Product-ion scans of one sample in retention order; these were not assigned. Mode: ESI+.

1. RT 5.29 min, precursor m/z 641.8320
mz,intensity
120.0782,20
121.0809,18
129.1011,39
145.0965,31
147.1129,23
156.1010,22
159.0716,17
201.1230,76
202.1234,19
212.0983,26
229.1189,18
235.1072,17
244.1671,56
245.1212,17
311.1714,18
536.2183,21
552.2225,100
553.2295,29
554.2402,97
554.7325,16
555.2487,19
570.2310,18

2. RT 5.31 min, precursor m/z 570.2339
mz,intensity
110.0710,24
111.0779,29
120.0842,30
155.0789,22
185.1343,26
197.1321,26
451.5290,21
514.1597,21
514.1928,21
516.1886,25
518.2131,22
534.2048,68
535.2050,23
536.2333,43
552.2233,100
553.2416,78
554.2411,84
555.2539,35
556.2338,25
559.7175,21
562.7375,23
570.2412,36

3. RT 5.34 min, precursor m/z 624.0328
mz,intensity
393.9709,2
455.9847,2
475.9939,2
477.9879,5
540.0049,11
558.0141,4
622.0285,100
624.0327,3

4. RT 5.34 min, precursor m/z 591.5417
mz,intensity
102.0543,10
120.0794,15
121.0816,10
129.1010,19
136.0757,34
175.0660,13
203.0640,9
278.1537,10
346.2437,10
358.1687,9
366.1255,10
400.1896,11
419.2417,10
470.2422,13
536.2406,25
552.2283,78
553.2386,22
554.2429,100
555.2488,10
570.2384,54
571.2447,20
572.2426,23

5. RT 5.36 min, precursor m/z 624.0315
mz,intensity
331.9530,3
393.9703,4
415.9723,3
455.9874,3
475.9932,4
477.9898,4
540.0049,13
541.0062,3
558.0161,5
622.0289,100
624.0363,3

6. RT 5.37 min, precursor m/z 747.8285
mz,intensity
104.0524,30
110.0702,55
120.0795,30
129.1005,100
136.0753,31
149.0725,24
169.1321,23
186.1226,30
187.1416,56
215.1373,32
242.1499,24
243.1327,24
260.1042,73
261.1064,23
373.1918,37
383.1545,23
462.2675,26
525.9781,23
604.3779,25
669.4135,27
732.9456,35
733.4598,29

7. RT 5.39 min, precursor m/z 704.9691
mz,intensity
104.0514,21
110.0698,28
120.0796,30
129.1013,100
136.0746,48
149.0741,30
183.1114,20
186.1214,24
187.1418,38
201.1221,22
203.0681,18
215.1386,25
225.1272,19
243.1378,21
244.0906,22
260.1049,70
300.1202,23
373.1873,18
401.1597,25
604.3799,22
668.9006,31
669.3992,23

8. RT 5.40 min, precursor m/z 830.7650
mz,intensity
106.0474,19
110.0691,19
120.0810,35
129.1014,37
147.1128,18
149.0742,22
173.1292,100
174.1320,27
187.1397,18
188.0678,21
201.1226,41
205.1207,20
217.0834,34
229.1197,37
258.1457,23
259.0897,28
302.1435,18
359.1584,19
373.1666,25
532.2330,18
562.2607,19
661.3188,18

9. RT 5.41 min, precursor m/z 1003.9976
mz,intensity
129.1018,41
181.0955,45
199.1049,67
201.1264,39
214.1185,85
280.1653,82
298.1754,88
394.2050,100
395.2132,39
412.2170,65
442.2755,75
445.2448,70
493.2734,58
494.2560,44
511.2830,56
520.2452,40
571.3183,70
896.9346,67
897.4388,76
897.9463,56
973.4458,46
1003.9914,58

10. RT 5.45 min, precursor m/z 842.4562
mz,intensity
104.0497,26
129.1008,100
136.0694,33
149.0712,23
183.1098,23
185.1241,31
187.1435,42
201.1186,43
215.1419,22
217.1323,30
226.1185,31
260.1055,55
261.1129,26
288.2023,22
326.1760,22
344.1825,22
485.3083,57
486.3100,27
668.8909,22
669.4055,30
750.3945,38
750.9109,58

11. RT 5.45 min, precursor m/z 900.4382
mz,intensity
120.0797,59
129.1017,100
149.0717,34
201.1178,24
223.1537,29
243.1374,29
260.1073,93
304.1055,44
315.1646,24
373.1944,25
383.1565,37
453.7975,27
510.3357,28
516.3121,28
526.3303,38
593.0121,26
604.3859,31
732.9514,32
733.9273,32
796.9756,25
819.3615,34
900.4430,40

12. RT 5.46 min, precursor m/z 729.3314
mz,intensity
101.0674,21
104.0511,30
129.1018,35
136.0748,20
147.0752,19
150.0597,23
155.0804,25
159.0888,20
172.1128,40
173.1187,19
183.0712,20
217.1363,100
218.1378,25
243.1524,21
244.1620,19
245.1276,22
261.0903,33
272.1215,27
360.1598,24
377.1928,19
545.3188,23
581.2744,22

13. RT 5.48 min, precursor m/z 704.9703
mz,intensity
102.0565,20
104.0526,29
110.0718,25
120.0796,40
129.1012,100
136.0750,40
143.1159,25
149.0726,31
157.0576,19
187.1429,44
200.1378,22
201.1227,21
215.1380,56
232.1102,23
240.1357,25
243.0756,21
260.1046,64
373.1874,23
385.2717,22
401.1721,19
604.8860,25
668.8982,24

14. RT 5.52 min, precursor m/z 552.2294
mz,intensity
120.0787,11
129.1025,20
130.0845,10
147.1166,17
157.0616,8
159.0934,9
175.0703,14
183.1453,10
211.1447,9
235.1444,8
274.1029,9
312.1808,10
381.1597,11
422.1618,8
437.4690,8
459.4082,8
518.2330,8
534.2163,10
535.2076,9
536.2378,25
537.2402,10
552.2265,100

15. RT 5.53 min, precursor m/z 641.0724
mz,intensity
120.0810,39
121.0821,32
129.1003,98
136.0750,82
159.0892,34
230.1458,40
244.1655,33
255.1043,34
284.1327,34
304.1662,33
350.1255,36
381.1886,32
437.2326,34
501.2322,30
552.2278,100
553.2362,36
556.2778,31
570.2562,48
571.2313,34
585.2898,32
595.8558,32
602.0382,53

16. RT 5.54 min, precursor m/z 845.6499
mz,intensity
110.0687,30
129.1008,79
136.0747,61
155.0815,27
159.0897,48
187.1441,57
199.1076,25
201.1218,45
215.1389,26
219.1484,26
223.1058,26
229.1160,26
232.1108,30
243.0794,34
243.1355,40
260.1080,100
285.1525,25
520.2703,45
668.9033,31
669.4147,25
764.4943,26
796.9797,41

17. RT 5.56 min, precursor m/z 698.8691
mz,intensity
110.0722,31
120.0788,100
129.1005,72
130.0661,22
136.0749,21
159.0907,63
173.1269,27
185.1628,85
186.1645,25
201.1234,24
213.1614,77
214.1570,28
218.1530,25
261.1605,23
295.1428,21
298.1423,26
392.1481,22
410.1715,27
515.2875,21
519.2584,21
592.7982,31
646.3666,21

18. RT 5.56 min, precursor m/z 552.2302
mz,intensity
112.0892,15
121.0853,13
130.0821,20
136.0747,22
142.9366,13
159.1124,15
175.0762,15
203.0695,28
215.1367,21
274.0938,14
276.9922,15
365.2242,13
387.1747,14
390.1566,13
435.2613,13
488.2195,17
491.7861,13
500.2903,13
518.2217,26
534.2203,20
536.2362,47
552.2268,100

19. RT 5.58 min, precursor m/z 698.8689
mz,intensity
110.0663,14
120.0811,59
129.1005,52
136.0743,20
173.1294,15
185.0910,14
185.1645,100
191.1166,14
201.1258,21
213.1564,29
226.1209,17
240.1335,20
260.1096,15
267.1523,16
274.1903,14
315.1274,15
315.2039,15
373.1833,14
418.2534,25
436.2208,16
453.2010,15
653.3579,16

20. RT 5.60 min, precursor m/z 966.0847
mz,intensity
110.0695,37
120.0790,58
129.1013,100
159.0905,47
183.1097,33
201.1185,43
215.1381,33
226.1213,46
244.1635,48
286.1747,34
296.1986,75
357.2466,40
385.2399,43
453.2364,42
470.3334,31
524.2743,39
610.3290,32
726.4150,39
736.4238,44
747.4004,51
851.4727,33
966.0867,32

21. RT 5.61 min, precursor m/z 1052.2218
mz,intensity
120.0803,84
129.0638,26
129.1017,56
136.0780,34
173.0950,33
216.0965,53
244.0879,25
300.1448,28
306.1650,23
405.2218,42
421.1398,26
510.1961,22
518.7081,25
577.2820,23
722.9455,26
792.5253,24
856.3964,25
867.3515,29
1011.7127,26
1039.5846,25
1047.2219,24
1052.2323,100

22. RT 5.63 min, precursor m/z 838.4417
mz,intensity
120.0789,54
129.0999,53
136.0722,30
143.0782,32
157.0989,28
200.1026,87
217.1335,33
244.1269,29
245.1319,32
268.1644,27
271.1774,59
297.1548,35
299.1732,35
368.1947,43
386.1928,32
457.2617,30
458.2761,30
467.2512,31
486.2665,33
614.3085,27
632.3738,100
633.3851,33

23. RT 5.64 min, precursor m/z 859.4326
mz,intensity
101.0697,26
110.0707,100
120.0778,97
129.1003,75
136.0755,62
145.0622,26
159.0896,39
173.0901,25
186.1230,27
200.1333,25
212.0985,37
249.1243,55
260.1058,24
266.1485,29
311.1758,26
318.1508,27
424.1879,30
457.2094,33
479.2399,25
569.3012,42
725.4298,25
747.8969,28

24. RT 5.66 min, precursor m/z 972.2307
mz,intensity
102.0562,30
110.0669,27
120.0779,43
129.1019,50
130.0643,31
147.1148,26
159.0891,53
259.0995,37
260.1431,30
271.1472,25
297.1552,24
330.1387,47
340.1574,26
341.2165,100
389.2162,30
401.2153,43
412.2220,26
429.2129,41
549.2668,24
771.6542,26
865.1656,31
961.8504,34

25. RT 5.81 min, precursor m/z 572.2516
mz,intensity
120.0662,11
230.9759,11
253.1841,15
279.0497,11
304.1003,11
377.1990,14
467.7339,11
477.5425,18
516.1832,86
517.1869,58
518.2070,14
534.1947,33
535.1906,14
536.2385,18
552.2050,18
554.2433,100
554.7516,18
555.2417,29
556.2443,13
564.2471,11
570.2153,16
572.2551,41

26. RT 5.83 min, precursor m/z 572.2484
mz,intensity
161.1349,14
221.1288,14
253.1920,18
327.2145,16
427.2350,14
431.2101,15
500.2247,18
515.1850,19
516.1827,57
517.1876,24
518.1825,20
519.1724,15
534.1923,17
535.1927,16
536.2076,17
552.2057,33
554.2443,100
554.7537,16
555.2447,21
557.2506,22
570.2104,26
572.2556,79

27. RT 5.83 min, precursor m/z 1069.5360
mz,intensity
129.1068,33
136.0733,23
159.0916,25
229.1223,22
274.1257,29
462.2614,45
463.2670,32
500.2177,100
538.2658,28
554.2428,88
555.2529,32
764.3083,22
877.7458,27
898.1171,24
944.4641,23
973.7525,27
997.4911,22
1033.5209,49
1034.5110,30
1035.5015,26
1052.5115,33
1063.9374,25

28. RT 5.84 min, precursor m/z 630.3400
mz,intensity
110.0714,100
120.0805,37
129.1022,22
147.1123,25
185.1635,64
201.1087,42
212.1014,21
213.1573,27
218.1483,62
229.1054,42
235.1077,27
249.0975,24
263.0979,22
267.1078,30
328.1769,26
342.1883,29
414.1741,21
470.2399,20
529.2054,38
547.3217,19
554.2579,27
615.2783,25

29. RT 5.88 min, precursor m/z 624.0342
mz,intensity
393.9700,3
455.9866,3
475.9932,3
477.9891,4
540.0043,14
541.0110,2
558.0166,4
622.0292,100
624.0308,2

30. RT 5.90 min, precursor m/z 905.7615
mz,intensity
101.0729,15
129.1011,100
136.0751,20
147.1129,15
159.0890,18
159.1179,16
169.0941,15
171.1090,19
211.1442,16
213.0889,17
228.1333,81
271.1766,22
299.1707,17
330.1548,17
337.2523,19
462.2622,20
554.2468,23
660.3466,16
756.4206,34
757.4326,24
761.4081,17
871.4339,15

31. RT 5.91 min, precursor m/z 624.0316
mz,intensity
331.9540,2
393.9695,4
455.9871,3
475.9930,3
477.9893,3
540.0057,12
541.0068,2
558.0156,4
622.0286,100
624.0267,3

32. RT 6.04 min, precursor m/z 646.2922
mz,intensity
129.0995,15
160.0830,9
173.1266,12
199.1814,8
201.1241,9
237.1475,8
367.7195,9
395.2045,9
426.2441,14
494.9422,10
505.2676,9
550.0273,9
554.2482,100
554.5970,9
555.2465,31
556.2435,9
560.2432,10
561.2849,10
568.5145,8
572.2504,14
573.2501,10
644.0043,20

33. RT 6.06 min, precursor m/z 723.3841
mz,intensity
110.0683,51
120.0780,43
129.1016,100
130.0662,21
136.0726,37
141.0981,43
159.0880,23
169.0898,21
187.0694,26
201.1243,27
213.0876,23
215.1039,30
217.0855,25
234.1291,21
325.1439,21
373.1665,22
379.1804,22
389.2057,22
536.2419,21
573.3091,24
573.8145,24
659.3322,31

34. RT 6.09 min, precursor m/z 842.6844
mz,intensity
110.0714,47
120.0796,92
129.1012,100
136.0750,66
159.0865,31
173.1302,32
181.0962,39
186.1226,38
187.1428,46
199.1048,41
201.1204,46
214.1185,37
215.1320,52
229.1148,48
244.1273,41
244.1670,46
250.1158,31
258.1062,33
267.1460,48
298.1789,43
343.2234,31
462.2654,30

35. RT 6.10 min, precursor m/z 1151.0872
mz,intensity
103.0512,26
110.0712,33
120.0804,100
129.1008,81
136.0736,58
169.0963,28
185.1695,28
187.1086,29
191.1163,44
216.0934,26
240.1285,27
462.2597,65
520.2624,29
546.8906,36
550.0787,33
555.6917,60
560.2598,37
658.8592,28
659.0750,30
659.3412,29
766.3702,31
845.8233,26

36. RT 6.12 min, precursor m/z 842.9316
mz,intensity
110.0686,47
120.0787,100
129.1020,69
136.0738,52
159.0895,39
171.1115,49
181.0955,37
185.0945,30
187.0715,41
199.1071,54
215.1321,35
226.1192,65
226.1475,31
267.1426,46
280.1638,50
309.1602,40
344.1355,38
394.2047,37
410.1643,39
480.2119,32
789.3852,37
789.6495,38

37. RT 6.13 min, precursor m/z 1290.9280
mz,intensity
111.0737,37
120.0784,100
129.1019,36
131.1159,32
187.1059,56
191.1171,49
203.1318,35
284.1248,37
337.2504,36
357.1798,42
375.1999,33
462.2692,57
527.6796,39
578.5139,33
592.6908,33
659.3373,34
666.0875,52
666.3426,35
687.1157,38
694.3605,45
723.1287,33
1233.0948,33

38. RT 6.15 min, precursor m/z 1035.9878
mz,intensity
110.0714,24
120.0776,66
129.0638,15
129.1026,22
136.0740,34
148.0061,16
159.0957,17
201.1276,17
233.1647,18
257.1298,15
276.1381,17
309.1183,19
334.1397,18
359.1563,15
462.2659,15
560.2691,19
571.3088,22
692.3519,16
950.4547,16
1014.9915,16
1030.6841,15
1035.9978,100

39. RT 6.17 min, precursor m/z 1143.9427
mz,intensity
120.0784,41
129.1015,72
136.0757,83
191.1161,34
215.1391,87
216.0955,34
226.1219,40
233.1271,59
243.1318,100
270.1779,36
360.1903,55
527.4722,43
531.3083,36
536.2842,43
549.8876,40
573.2598,30
694.3431,31
766.3712,42
843.8851,32
960.0193,33
1063.5741,48
1143.9519,67

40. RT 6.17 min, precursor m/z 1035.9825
mz,intensity
101.0700,24
110.0729,28
119.0494,25
120.0784,37
129.0982,27
136.0760,32
187.1066,28
302.1595,23
348.1641,19
442.2766,25
449.2311,22
453.2389,20
527.6797,27
571.3220,41
637.3318,20
687.5948,20
689.3334,20
694.5896,21
791.3993,20
850.8662,22
860.6005,20
1035.9937,100

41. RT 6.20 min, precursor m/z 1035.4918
mz,intensity
120.0789,51
136.0738,37
138.0569,27
141.1102,34
159.0812,28
171.0809,23
175.1159,27
201.1187,29
216.0957,27
226.1166,35
326.1566,23
383.2760,24
414.2579,24
462.2605,32
518.2381,35
524.0900,26
565.2681,29
706.9122,33
741.3840,23
787.2616,23
836.4608,23
1035.4899,100

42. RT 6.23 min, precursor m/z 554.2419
mz,intensity
112.0849,14
143.1151,18
226.9134,15
228.1352,14
315.9049,14
327.3690,16
335.9516,13
337.9792,14
351.0854,15
366.9985,14
387.0491,14
393.2347,13
411.2291,16
420.2050,15
420.8172,14
430.2932,16
485.5561,13
496.7547,14
502.2569,19
504.3058,15
536.2325,46
554.2462,100

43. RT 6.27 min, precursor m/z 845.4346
mz,intensity
102.0564,32
110.0683,50
120.0800,82
129.1018,100
136.0751,90
173.1246,60
181.0956,32
187.1400,49
195.1118,37
201.1225,46
215.1372,35
219.1355,60
229.1032,36
243.1335,39
257.1362,31
260.1050,47
292.1371,34
329.1839,38
330.1788,36
347.1929,32
487.2560,33
742.3537,33

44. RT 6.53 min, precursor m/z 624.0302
mz,intensity
331.9533,2
393.9700,3
413.9756,2
415.9748,2
455.9875,2
475.9897,4
477.9882,5
540.0048,13
541.0051,2
558.0174,4
622.0280,100
624.0310,3

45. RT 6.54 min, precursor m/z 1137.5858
mz,intensity
110.0706,50
120.0787,46
129.1017,86
136.0741,52
159.0914,33
167.0852,27
181.1074,28
199.1050,35
204.0917,30
244.1631,100
256.1323,39
295.1385,35
296.1376,29
298.1757,31
367.2019,29
436.2134,57
437.2180,30
454.2268,28
464.2746,32
535.2863,55
1052.1801,31
1052.5510,50

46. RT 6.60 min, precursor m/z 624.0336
mz,intensity
393.9670,3
455.9856,4
475.9914,3
477.9863,5
540.0037,11
558.0141,4
622.0275,100
624.0336,3

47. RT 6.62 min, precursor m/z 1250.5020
mz,intensity
101.0699,14
120.0795,100
129.1015,66
136.0744,27
157.1318,15
165.1061,17
167.1165,18
183.1499,13
187.0665,19
203.1346,15
211.1431,19
215.1446,13
226.1523,12
235.1089,13
259.1045,11
276.1326,17
300.1364,13
334.1400,16
683.3843,12
1202.5419,11
1205.5114,13
1243.6361,12

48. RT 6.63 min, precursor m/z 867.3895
mz,intensity
102.0549,24
110.0704,30
120.0791,14
129.1013,100
136.0733,24
147.0709,16
155.1174,14
157.1308,13
195.1136,20
197.1278,31
201.1204,26
215.1385,25
226.1175,15
227.1114,16
231.0948,14
240.1340,21
242.1902,17
243.1334,25
258.1064,15
289.0811,18
501.2402,17
670.3344,16

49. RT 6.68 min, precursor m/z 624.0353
mz,intensity
393.9698,2
413.9742,2
455.9869,3
475.9897,3
477.9897,4
540.0040,11
558.0148,4
622.0276,100
624.0305,3

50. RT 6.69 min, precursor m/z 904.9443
mz,intensity
120.0814,21
129.1016,100
157.1317,20
173.1220,21
185.1127,20
186.1305,21
201.1242,38
212.0967,20
229.1193,25
233.1000,23
259.0944,20
286.1299,28
352.1040,20
355.2105,23
400.2309,32
424.2074,22
443.2526,24
515.2646,20
781.4401,20
793.4004,23
901.4559,21
904.9327,20

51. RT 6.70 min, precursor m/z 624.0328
mz,intensity
393.9682,4
413.9765,2
455.9844,3
475.9939,3
477.9899,5
540.0043,13
558.0164,6
622.0283,100
624.0289,3

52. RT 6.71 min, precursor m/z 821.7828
mz,intensity
110.0712,29
120.0787,20
129.1010,100
130.1047,19
136.0735,25
139.0852,15
155.0841,17
159.0925,28
167.1170,18
173.0934,17
173.1275,24
185.0988,17
199.1796,16
201.1234,21
215.1395,21
217.1400,18
227.1763,14
243.1294,20
244.1259,22
245.1319,24
327.1276,16
556.3029,17

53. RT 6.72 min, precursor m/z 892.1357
mz,intensity
101.0738,15
120.0783,45
129.1032,100
136.0739,23
139.0827,17
173.1261,15
200.1014,15
226.1160,19
240.1397,18
243.1333,22
266.1203,19
272.1269,20
311.1702,15
311.2176,16
515.7490,16
657.3491,19
712.3797,15
720.3886,22
736.3473,16
737.8938,19
767.3991,15
840.7922,17

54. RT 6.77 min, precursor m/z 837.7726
mz,intensity
110.0706,30
120.0795,26
129.1019,100
136.0744,42
159.0882,21
167.0839,16
173.1263,15
199.1049,16
201.1216,27
215.1398,26
216.1289,22
217.1355,17
219.1492,16
226.1174,17
240.1365,19
243.1329,14
308.1480,16
427.2059,14
431.2789,18
595.3108,19
607.2871,14
708.3893,14

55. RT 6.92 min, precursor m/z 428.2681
mz,intensity
119.0856,6
157.1053,6
159.1125,9
162.1309,6
185.1304,12
197.1354,6
199.1463,10
213.1637,13
215.1793,6
227.1785,6
239.1760,5
247.1699,9
254.2029,13
273.1837,5
289.2127,6
319.2328,7
355.2620,100
356.2633,31
357.2618,12
393.2086,15
394.2161,7
411.2191,31

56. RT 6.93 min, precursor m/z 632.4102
mz,intensity
140.0695,13
145.1052,16
153.0867,12
175.1185,13
183.1536,15
241.2040,13
274.1968,14
319.2315,18
355.2604,100
356.2638,72
373.2716,23
376.2097,12
417.2482,14
426.1658,12
428.2731,13
430.2358,12
447.2374,58
448.2310,18
465.2535,52
466.2526,20
529.2190,12
622.0300,12

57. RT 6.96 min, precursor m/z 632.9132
mz,intensity
115.9676,10
167.0948,18
207.1452,12
212.9834,12
213.1664,10
245.1591,10
337.2404,13
355.2633,100
356.2664,24
357.2688,15
362.1950,12
373.2663,25
390.6675,10
431.7470,11
447.2438,20
455.3174,13
465.2497,17
515.4690,11
524.1082,12
536.2260,12
565.2642,10
594.2917,10

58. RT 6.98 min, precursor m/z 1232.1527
mz,intensity
120.0803,36
129.1001,53
136.0806,31
172.0725,28
199.1022,30
201.0820,36
219.1530,39
227.1055,42
244.0923,100
245.1009,56
246.1074,58
258.1100,39
314.1680,30
357.1382,41
357.1786,44
379.1686,36
399.1732,32
470.2217,48
537.2617,29
968.4811,28
1123.8370,32
1165.3524,31

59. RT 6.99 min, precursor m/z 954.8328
mz,intensity
104.0508,38
120.0788,100
129.1012,74
136.0734,35
166.0911,25
183.1463,26
197.1210,37
201.1206,35
230.1071,29
235.1059,30
243.1384,28
244.0921,41
313.1119,26
356.1665,25
357.1374,25
571.2590,34
659.9629,30
691.3506,29
864.4592,29
887.4890,28
917.4838,31
935.4631,25

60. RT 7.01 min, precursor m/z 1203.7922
mz,intensity
120.0792,59
129.1020,34
187.0740,31
199.1077,24
201.1222,24
215.1412,18
216.0951,28
227.0620,21
227.1055,26
229.0819,40
235.1078,21
244.0930,100
246.1066,39
285.1142,23
326.1308,27
357.1385,91
357.1757,47
371.1937,22
375.1349,21
470.2259,39
488.2131,20
571.2678,22

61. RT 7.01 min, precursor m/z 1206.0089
mz,intensity
103.0532,21
120.0799,82
129.0985,31
147.1154,25
229.0818,51
235.1057,34
240.1309,21
244.0936,100
246.1065,38
357.1383,71
358.1434,34
361.1553,20
400.1783,21
450.2376,24
470.2295,39
471.2271,21
566.2622,20
582.2752,20
829.3642,21
1022.5024,20
1134.3323,23
1139.3220,21

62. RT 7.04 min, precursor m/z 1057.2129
mz,intensity
120.0790,38
129.1018,95
130.0628,25
136.0749,40
173.1265,42
197.1259,32
200.1349,32
215.1374,57
227.1068,27
229.0804,46
235.1102,39
244.0918,100
245.0956,28
246.1085,30
357.1409,56
359.2042,27
387.1538,35
399.1885,26
470.2184,44
536.2555,30
571.2697,34
912.4354,25

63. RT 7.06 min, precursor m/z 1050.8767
mz,intensity
120.0799,61
129.1008,22
133.0605,24
136.0750,20
187.0703,22
199.1062,28
201.0822,27
201.1228,20
215.1345,22
218.1474,34
227.1024,26
229.0832,46
235.1080,25
244.0925,100
246.1061,44
319.1956,40
357.1425,56
358.1445,22
374.1678,21
442.2260,19
470.2221,22
709.3347,24

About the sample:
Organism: Mus musculus
Acquired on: maXis
Preparation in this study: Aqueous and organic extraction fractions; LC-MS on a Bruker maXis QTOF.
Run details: extract: aqueous
Data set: Mouse dataset
